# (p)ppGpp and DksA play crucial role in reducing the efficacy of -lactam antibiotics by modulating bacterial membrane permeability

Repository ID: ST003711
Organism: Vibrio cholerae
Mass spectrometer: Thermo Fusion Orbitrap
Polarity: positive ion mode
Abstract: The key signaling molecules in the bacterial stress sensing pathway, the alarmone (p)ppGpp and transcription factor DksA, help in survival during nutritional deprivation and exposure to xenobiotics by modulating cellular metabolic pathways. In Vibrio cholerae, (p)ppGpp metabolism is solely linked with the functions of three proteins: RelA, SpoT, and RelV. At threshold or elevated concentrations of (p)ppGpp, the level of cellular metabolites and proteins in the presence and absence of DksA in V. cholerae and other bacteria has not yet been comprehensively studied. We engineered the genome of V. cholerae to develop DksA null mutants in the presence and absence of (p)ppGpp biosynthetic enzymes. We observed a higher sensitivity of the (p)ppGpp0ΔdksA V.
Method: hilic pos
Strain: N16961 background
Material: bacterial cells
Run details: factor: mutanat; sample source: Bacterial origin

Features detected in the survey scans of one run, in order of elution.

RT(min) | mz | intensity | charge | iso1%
3.37 | 430.302 | 4.9e3 | - | -
3.40 | 220.118 | 6.6e4 | - | -
3.40 | 323.039 | 5.9e4 | 1 | 13
3.40 | 591.120 | 3.2e4 | - | -
3.40 | 322.055 | 2.1e4 | - | -
3.40 | 407.995 | 2.1e4 | - | -
3.40 | 359.229 | 1.7e4 | - | -
3.40 | 977.094 | 8.2e3 | - | -
3.40 | 410.205 | 7.7e3 | - | -
3.40 | 448.254 | 7.0e3 | - | -
3.40 | 691.042 | 6.7e3 | - | -
3.40 | 202.011 | 6.5e3 | - | -
3.40 | 392.218 | 6.1e3 | - | -
3.40 | 280.163 | 5.1e3 | - | -
3.43 | 382.974 | 4.4e4 | 1 | 14
3.43 | 540.177 | 6.7e3 | - | -
3.43 | 137.027 | 6.6e3 | - | -
3.43 | 823.941 | 5.0e3 | - | -
3.43 | 301.078 | 4.9e3 | - | -
3.43 | 447.949 | 4.4e3 | - | -
3.43 | 744.972 | 4.4e3 | - | -
3.46 | 707.016 | 3.5e4 | 1 | 28
3.46 | 901.164 | 1.6e4 | - | -
3.46 | 993.068 | 1.3e4 | 1 | 33
3.46 | 920.138 | 1.2e4 | - | -
3.46 | 590.136 | 8.3e3 | - | -
3.46 | 711.010 | 8.1e3 | - | -
3.46 | 283.067 | 7.0e3 | - | -
3.46 | 367.056 | 6.1e3 | - | -
3.46 | 139.046 | 4.8e3 | - | -
3.49 | 724.987 | 5.4e4 | 1 | 25
3.49 | 798.920 | 2.1e4 | 1 | 21
3.49 | 573.109 | 2.0e4 | - | -
3.49 | 651.036 | 2.0e4 | 1 | 19
3.49 | 865.187 | 1.0e4 | - | -
3.49 | 856.878 | 8.6e3 | - | -
3.49 | 137.473 | 8.2e3 | - | -
3.49 | 136.620 | 7.8e3 | - | -
3.49 | 784.943 | 7.4e3 | - | -
3.49 | 346.222 | 7.2e3 | - | -
3.49 | 305.619 | 7.1e3 | - | -
3.49 | 308.479 | 7.0e3 | - | -
3.49 | 270.265 | 5.3e3 | - | -
3.49 | 343.136 | 5.0e3 | - | -
3.49 | 459.281 | 4.8e3 | - | -
3.49 | 267.919 | 4.8e3 | - | -
3.49 | 578.317 | 4.6e3 | - | -
3.52 | 597.107 | 4.2e4 | 1 | 23
3.52 | 633.083 | 3.0e4 | 1 | 25
3.52 | 284.099 | 2.4e4 | - | -
3.52 | 346.998 | 1.2e4 | - | -
3.52 | 312.130 | 1.1e4 | - | -
3.52 | 635.063 | 9.8e3 | - | -
3.52 | 392.022 | 8.5e3 | - | -
3.52 | 750.008 | 7.5e3 | - | -
3.52 | 343.172 | 7.2e3 | - | -
3.52 | 310.039 | 5.7e3 | - | -
3.52 | 289.237 | 5.0e3 | - | -
3.55 | 917.138 | 6.8e4 | 1 | 33
3.55 | 722.990 | 6.2e4 | - | -
3.55 | 308.041 | 5.9e4 | - | -
3.55 | 709.013 | 2.8e4 | 1 | 25
3.55 | 158.154 | 2.4e4 | - | -
3.55 | 441.326 | 1.9e4 | - | -
3.55 | 404.143 | 1.1e4 | - | -
3.55 | 676.076 | 1.0e4 | - | -
3.55 | 328.138 | 1.0e4 | - | -
3.55 | 137.031 | 9.2e3 | - | -
3.55 | 881.161 | 8.4e3 | - | -
3.55 | 304.044 | 8.4e3 | - | -
3.55 | 136.952 | 7.7e3 | - | -
3.55 | 921.137 | 7.6e3 | - | -
3.55 | 137.140 | 7.3e3 | - | -
3.55 | 334.176 | 7.0e3 | - | -
3.55 | 854.881 | 6.2e3 | - | -
3.55 | 307.112 | 5.8e3 | - | -
3.55 | 269.142 | 5.5e3 | - | -
3.55 | 187.126 | 5.4e3 | - | -
3.55 | 199.001 | 4.4e3 | - | -
3.57 | 270.085 | 5.3e4 | 1 | 12
3.57 | 276.108 | 3.7e4 | - | -
3.57 | 203.177 | 3.2e4 | 1 | 12
3.57 | 266.088 | 2.4e4 | - | -
3.57 | 535.153 | 2.3e4 | - | -
3.57 | 991.070 | 1.7e4 | - | -
3.57 | 162.076 | 1.4e4 | - | -
3.57 | 224.078 | 1.3e4 | - | -
3.57 | 110.035 | 1.2e4 | - | -
3.57 | 438.935 | 9.7e3 | - | -
3.57 | 430.157 | 8.7e3 | - | -
3.57 | 534.169 | 8.5e3 | - | -
3.57 | 178.035 | 6.7e3 | - | -
3.57 | 995.066 | 5.8e3 | - | -
3.57 | 255.072 | 5.6e3 | - | -
3.57 | 307.095 | 5.2e3 | - | -
3.60 | 313.125 | 2.5e4 | - | -
3.60 | 390.162 | 1.5e4 | - | -
3.60 | 137.026 | 1.3e4 | - | -
3.60 | 119.035 | 1.1e4 | - | -
3.60 | 137.061 | 9.9e3 | - | -
